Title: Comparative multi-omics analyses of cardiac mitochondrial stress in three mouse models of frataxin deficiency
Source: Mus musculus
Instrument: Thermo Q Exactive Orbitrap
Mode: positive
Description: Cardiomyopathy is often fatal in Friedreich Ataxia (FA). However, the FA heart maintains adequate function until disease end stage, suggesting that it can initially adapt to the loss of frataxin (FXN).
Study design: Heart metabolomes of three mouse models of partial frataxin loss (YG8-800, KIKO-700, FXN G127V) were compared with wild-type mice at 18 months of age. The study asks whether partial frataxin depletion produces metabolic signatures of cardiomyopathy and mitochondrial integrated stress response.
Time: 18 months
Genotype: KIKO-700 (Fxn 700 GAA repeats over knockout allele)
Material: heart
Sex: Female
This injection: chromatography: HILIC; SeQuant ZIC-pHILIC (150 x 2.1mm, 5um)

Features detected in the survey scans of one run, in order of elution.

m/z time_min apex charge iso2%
185.065 7.49 2.2e5 - -
177.125 7.49 4.7e4 - -
212.128 7.51 3.3e5 - -
276.144 7.51 8.4e4 - -
364.017 7.51 6.6e4 - -
131.118 7.51 5.8e4 - -
176.136 7.51 4.9e4 - -
204.995 7.51 4.3e4 - -
295.158 7.51 3.8e4 - -
223.042 7.51 3.7e4 - -
344.985 7.51 3.4e4 - -
263.136 7.51 2.9e4 - -
114.070 7.51 2.8e4 - -
128.954 7.53 1.7e5 - -
217.097 7.53 1.4e5 - -
171.077 7.53 1.2e5 - -
128.107 7.53 9.9e4 - -
127.087 7.53 7.6e4 - -
379.994 7.53 5.8e4 - -
462.190 7.53 3.2e4 - -
189.123 7.53 2.9e4 - -
207.124 7.53 2.8e4 - -
247.004 7.55 1.5e5 1 15
239.019 7.55 9.7e4 - -
223.008 7.55 5.5e4 - -
297.007 7.55 5.4e4 - -
191.139 7.55 5.2e4 - -
123.079 7.55 4.3e4 - -
254.996 7.55 3.9e4 - -
197.009 7.55 3.6e4 - -
337.983 7.55 3.4e4 - -
338.967 7.55 3.3e4 - -
316.137 7.55 3.1e4 - -
404.993 7.55 3.0e4 - -
197.960 7.55 3.0e4 - -
420.970 7.55 2.8e4 - -
196.108 7.57 1.1e5 - -
339.018 7.57 1.0e5 - -
151.087 7.57 1.0e5 - -
304.008 7.57 4.9e4 - -
145.072 7.57 4.7e4 - -
322.006 7.57 4.4e4 - -
186.995 7.57 4.2e4 - -
83.058 7.57 3.9e4 - -
220.971 7.57 3.5e4 - -
114.062 7.57 3.4e4 - -
266.006 7.57 3.2e4 - -
340.997 7.57 3.1e4 - -
288.031 7.57 3.0e4 - -
268.998 7.57 3.0e4 - -
160.037 7.57 2.9e4 - -
245.186 7.57 2.9e4 - -
196.035 7.57 2.9e4 - -
90.091 7.60 1.4e5 - -
230.140 7.60 9.7e4 - -
178.086 7.60 9.1e4 - -
164.107 7.60 6.0e4 - -
297.991 7.60 5.4e4 - -
213.131 7.60 4.4e4 - -
181.097 7.60 2.8e4 - -
265.956 7.60 2.7e4 - -
208.025 7.62 3.5e4 - -
193.002 7.62 3.5e4 - -
140.071 7.62 3.3e4 - -
130.123 7.62 3.2e4 - -
162.113 7.64 3.7e5 - -
291.030 7.64 4.3e4 - -
250.054 7.66 8.6e4 - -
307.008 7.66 5.0e4 - -
309.070 7.66 3.4e4 - -
367.016 7.66 3.3e4 - -
192.102 7.68 1.0e5 - -
122.547 7.68 7.4e4 - -
149.019 7.68 4.2e4 - -
102.034 7.68 3.8e4 - -
200.034 7.68 2.8e4 - -
141.066 7.70 1.6e5 - -
266.031 7.70 1.1e5 - -
123.092 7.70 1.1e5 - -
287.088 7.70 6.2e4 - -
156.077 7.70 5.5e4 - -
150.091 7.70 4.8e4 - -
174.113 7.70 4.2e4 - -
135.092 7.70 3.9e4 - -
184.145 7.70 3.7e4 - -
163.116 7.70 3.6e4 - -
153.077 7.70 3.6e4 - -
383.087 7.70 3.5e4 - -
132.081 7.70 3.3e4 - -
130.061 7.70 3.2e4 - -
106.046 7.70 3.1e4 - -
180.078 7.70 2.9e4 - -
176.092 7.72 2.5e5 - -
146.060 7.72 2.0e5 - -
144.081 7.72 1.2e5 - -
249.061 7.72 1.1e5 - -
303.065 7.72 1.1e5 - -
342.061 7.72 5.7e4 - -
304.070 7.72 5.3e4 - -
326.083 7.72 5.1e4 - -
326.040 7.72 3.1e4 - -
259.102 7.72 3.0e4 - -
292.175 7.75 2.1e5 1 -
158.081 7.75 9.9e4 - -
118.065 7.75 7.5e4 - -
127.050 7.75 6.5e4 - -
170.060 7.75 4.7e4 - -
365.128 7.75 4.1e4 - -
247.067 7.75 3.9e4 - -
328.114 7.75 3.5e4 - -
144.138 7.75 3.4e4 - -
284.071 7.75 3.1e4 - -
114.070 7.75 3.0e4 - -
138.091 7.77 2.6e5 1 -
282.049 7.77 8.0e4 - -
487.179 7.77 7.7e4 - -
227.139 7.77 5.7e4 - -
204.134 7.77 4.9e4 - -
227.223 7.77 4.6e4 - -
325.047 7.77 4.4e4 - -
156.138 7.77 3.8e4 - -
128.082 7.77 3.7e4 - -
299.119 7.77 3.5e4 - -
157.109 7.77 2.9e4 - -
302.146 7.79 2.0e5 1 -
194.022 7.79 9.0e4 - -
151.058 7.79 5.5e4 - -
172.119 7.79 5.1e4 - -
248.027 7.79 5.1e4 - -
148.133 7.79 3.7e4 - -
115.050 7.79 3.4e4 - -
392.095 7.79 3.2e4 - -
288.093 7.79 3.2e4 - -
125.090 7.79 2.8e4 - -
224.113 7.81 2.2e5 - -
104.053 7.81 1.7e5 - -
289.053 7.81 1.1e5 - -
194.085 7.81 7.8e4 - -
159.092 7.81 7.6e4 - -
367.144 7.81 6.0e4 - -
270.008 7.81 4.1e4 - -
300.033 7.81 4.0e4 - -
352.012 7.81 3.5e4 - -
117.114 7.81 3.5e4 - -
273.075 7.81 2.9e4 - -
232.049 7.83 1.5e5 - -
254.031 7.83 1.0e5 - -
311.035 7.83 9.8e4 - -
270.058 7.83 9.2e4 - -
223.996 7.83 6.2e4 - -
196.081 7.83 4.2e4 - -
262.069 7.83 3.4e4 - -
322.081 7.83 3.1e4 - -
295.058 7.83 2.7e4 - -
207.081 7.85 7.8e4 - -
202.015 7.85 5.1e4 - -
174.039 7.85 4.5e4 - -
314.009 7.85 4.5e4 - -
103.123 7.88 1.1e5 - -
180.102 7.88 7.8e4 - -
153.090 7.88 3.2e4 - -
195.088 7.88 3.0e4 - -
336.034 7.88 3.0e4 - -
114.070 7.88 2.9e4 - -
160.108 7.90 5.8e4 - -
164.136 7.90 4.0e4 - -
188.128 7.92 7.3e4 - -
145.134 7.92 3.9e4 - -
174.149 7.92 2.9e4 - -
152.057 7.94 1.1e5 - -
180.066 7.94 3.2e4 - -
168.066 7.96 5.9e4 - -
368.978 7.96 4.1e4 - -
272.197 7.96 3.4e4 - -
197.961 7.96 2.9e4 - -
129.102 7.98 1.3e5 - -
150.078 8.00 4.0e4 - -
238.036 8.00 3.9e4 - -
244.111 8.02 2.7e5 1 -
369.028 8.02 6.2e4 - -
145.072 8.02 4.5e4 - -
259.122 8.02 3.9e4 - -
330.060 8.02 3.6e4 - -
192.077 8.02 3.1e4 - -
165.066 8.02 3.1e4 - -
236.038 8.04 2.6e5 - -
193.118 8.04 2.1e5 - -
252.016 8.04 2.1e5 - -
282.120 8.04 2.0e5 - -
200.122 8.04 1.4e5 - -
205.104 8.04 1.3e5 - -
243.060 8.04 5.9e4 - -
218.103 8.04 4.6e4 - -
239.139 8.04 4.3e4 - -
198.124 8.04 4.1e4 - -
141.048 8.04 4.0e4 - -
327.018 8.04 3.5e4 - -
292.992 8.06 1.3e5 - -
307.025 8.06 7.9e4 - -
207.081 8.06 7.0e4 - -
302.117 8.06 5.4e4 - -
328.002 8.06 4.9e4 - -
207.124 8.06 3.2e4 - -
420.332 8.06 3.0e4 - -
165.102 8.06 2.8e4 - -
465.015 8.06 2.6e4 - -
266.093 8.09 3.6e4 - -
250.981 8.09 3.2e4 - -
141.102 8.09 3.1e4 - -
303.073 8.09 2.8e4 - -
295.966 8.09 2.8e4 - -
140.069 8.09 2.7e4 - -
135.003 8.11 1.5e5 - -
383.011 8.11 8.5e4 - -
277.014 8.11 8.1e4 - -
353.051 8.11 7.1e4 - -
323.003 8.11 5.2e4 - -
339.133 8.11 5.2e4 - -
353.001 8.11 5.0e4 - -
238.987 8.11 4.7e4 - -
269.081 8.11 3.9e4 - -
413.022 8.11 3.3e4 - -
371.008 8.11 3.2e4 - -
164.082 8.11 3.0e4 - -
148.097 8.13 3.6e5 1 -
160.133 8.13 1.6e5 - -
131.082 8.13 1.3e5 - -
119.060 8.13 3.7e4 - -
217.105 8.13 3.0e4 - -
210.113 8.13 2.8e4 - -
305.163 8.13 2.7e4 - -
166.108 8.15 3.3e5 1 -
182.118 8.15 3.2e5 1 -
120.102 8.15 2.8e5 - -
155.082 8.15 7.0e4 - -
103.087 8.15 6.6e4 - -
230.033 8.15 6.3e4 - -
252.066 8.15 5.7e4 - -
172.133 8.15 4.9e4 - -
211.039 8.15 4.6e4 - -
201.124 8.15 4.0e4 - -
112.087 8.15 3.7e4 - -
154.061 8.15 3.6e4 - -
172.116 8.15 3.1e4 - -
186.149 8.15 3.0e4 - -
147.077 8.15 2.9e4 - -
99.092 8.15 2.7e4 - -
212.128 8.17 1.2e5 - -
217.119 8.17 4.6e4 - -
187.108 8.19 1.3e5 - -
195.011 8.19 5.7e4 - -
398.989 8.19 4.9e4 - -
257.074 8.19 4.7e4 - -
213.123 8.19 3.8e4 - -
137.107 8.19 2.8e4 - -
311.040 8.21 6.0e4 - -
257.097 8.21 5.5e4 - -
171.077 8.23 1.0e5 - -
265.059 8.23 6.5e4 - -
189.123 8.23 3.7e4 - -
348.070 8.23 3.0e4 - -
192.123 8.25 2.7e5 1 -
216.123 8.25 1.0e5 - -
165.114 8.25 5.5e4 - -
147.113 8.25 3.4e4 - -
129.139 8.25 3.1e4 - -
246.095 8.27 1.4e5 - -
215.223 8.27 1.4e5 - -
249.082 8.27 5.3e4 - -
181.020 8.27 4.7e4 - -
184.064 8.29 3.0e5 - -
130.050 8.29 2.0e5 - -
279.063 8.29 1.6e5 - -
263.085 8.29 1.6e5 1 19
189.073 8.29 1.6e5 - -
144.982 8.29 6.5e4 - -
206.046 8.29 6.4e4 - -
320.039 8.29 5.9e4 - -
169.097 8.29 4.2e4 - -
219.134 8.29 3.2e4 - -
198.011 8.29 2.8e4 - -
245.149 8.29 2.8e4 - -
146.165 8.31 3.5e5 - -
257.081 8.31 1.3e5 - -
203.223 8.31 1.2e5 - -
118.082 8.31 7.4e4 - -
304.062 8.31 5.1e4 - -
134.071 8.31 3.2e4 - -
176.165 8.31 3.0e4 - -
339.071 8.31 2.9e4 - -
202.056 8.31 2.8e4 - -
158.165 8.33 7.2e4 - -
162.050 8.33 6.1e4 - -
145.097 8.33 3.5e4 - -
242.152 8.33 3.3e4 - -
142.050 8.33 2.9e4 - -
139.998 8.33 2.8e4 - -
104.992 8.35 1.7e5 - -
277.089 8.35 1.3e5 - -
116.066 8.35 1.1e5 - -
301.106 8.35 8.5e4 - -
116.065 8.35 5.0e4 - -
181.037 8.35 4.7e4 - -
314.139 8.35 4.6e4 - -
380.048 8.35 3.8e4 - -
268.112 8.35 3.6e4 - -
119.016 8.35 3.5e4 - -
190.107 8.37 9.6e4 - -
312.123 8.37 6.6e4 - -
134.081 8.37 6.3e4 - -
186.087 8.37 6.0e4 - -
423.093 8.37 4.2e4 - -
153.102 8.37 3.6e4 - -
334.105 8.37 3.5e4 - -
759.222 8.37 3.2e4 - -
191.082 8.37 3.1e4 - -
186.995 8.37 3.0e4 - -
263.136 8.37 2.8e4 - -
294.228 8.37 2.8e4 - -
222.066 8.37 2.7e4 - -
192.074 8.39 1.3e5 - -
118.090 8.39 6.6e4 - -
250.051 8.39 4.0e4 - -
218.154 8.39 2.8e4 - -
255.065 8.42 3.5e5 1 -
70.065 8.42 2.5e5 - -
322.055 8.42 2.2e5 - -
205.119 8.42 1.9e5 - -
174.149 8.42 1.9e5 - -
164.092 8.42 1.1e5 - -
143.082 8.42 7.6e4 - -
198.087 8.42 6.4e4 - -
160.034 8.42 5.9e4 - -
277.136 8.42 4.8e4 - -
104.103 8.42 4.3e4 - -
201.027 8.42 3.8e4 - -
182.093 8.42 3.8e4 - -
97.991 8.42 3.2e4 - -
274.059 8.42 3.0e4 - -
239.088 8.44 2.3e5 1 13
219.098 8.44 2.3e5 - -
159.113 8.44 1.9e5 - -
104.103 8.44 1.3e5 - -
241.079 8.44 1.2e5 - -
157.097 8.44 1.1e5 - -
277.047 8.44 1.1e5 - -
214.039 8.44 9.4e4 - -
261.070 8.44 8.5e4 - -
258.040 8.44 7.6e4 - -
392.148 8.44 4.2e4 - -
175.023 8.44 3.9e4 - -
170.081 8.44 3.7e4 - -
242.062 8.44 3.5e4 - -
200.997 8.44 3.0e4 - -
133.076 8.44 3.0e4 - -
318.024 8.44 2.8e4 - -
347.107 8.46 7.1e4 - -
116.076 8.46 5.1e4 - -
135.055 8.46 4.6e4 - -
328.063 8.46 3.8e4 - -
220.043 8.46 2.6e4 - -
167.055 8.48 5.4e4 - -
153.060 8.48 5.2e4 - -
329.129 8.48 4.4e4 - -
196.035 8.48 3.8e4 - -
157.061 8.48 3.5e4 - -
153.041 8.48 2.9e4 - -
227.061 8.48 2.6e4 - -
280.139 8.50 2.2e5 - -
105.104 8.50 1.2e5 - -
175.108 8.50 8.6e4 - -
148.114 8.50 5.5e4 - -
688.156 8.50 5.4e4 - -
235.066 8.50 5.1e4 - -
206.067 8.50 3.4e4 - -
832.239 8.50 2.9e4 - -
685.203 8.50 2.8e4 - -
154.005 8.52 1.6e5 - -
262.128 8.52 9.1e4 - -
270.202 8.52 6.1e4 - -
229.114 8.52 5.9e4 - -
267.136 8.52 4.5e4 - -
243.183 8.52 4.4e4 - -
156.102 8.52 4.1e4 - -
185.059 8.52 3.9e4 - -
239.106 8.52 3.7e4 - -
183.033 8.52 3.4e4 - -
231.170 8.52 3.0e4 - -
165.044 8.52 2.9e4 - -
140.046 8.52 2.9e4 - -
74.060 8.54 1.6e5 - -
249.109 8.54 6.4e4 - -
152.082 8.54 5.9e4 - -
102.034 8.54 5.4e4 - -
161.071 8.54 5.4e4 - -
229.129 8.54 5.1e4 - -
126.022 8.54 5.1e4 - -
229.183 8.54 5.0e4 - -
168.052 8.54 4.5e4 - -
260.044 8.54 4.2e4 - -
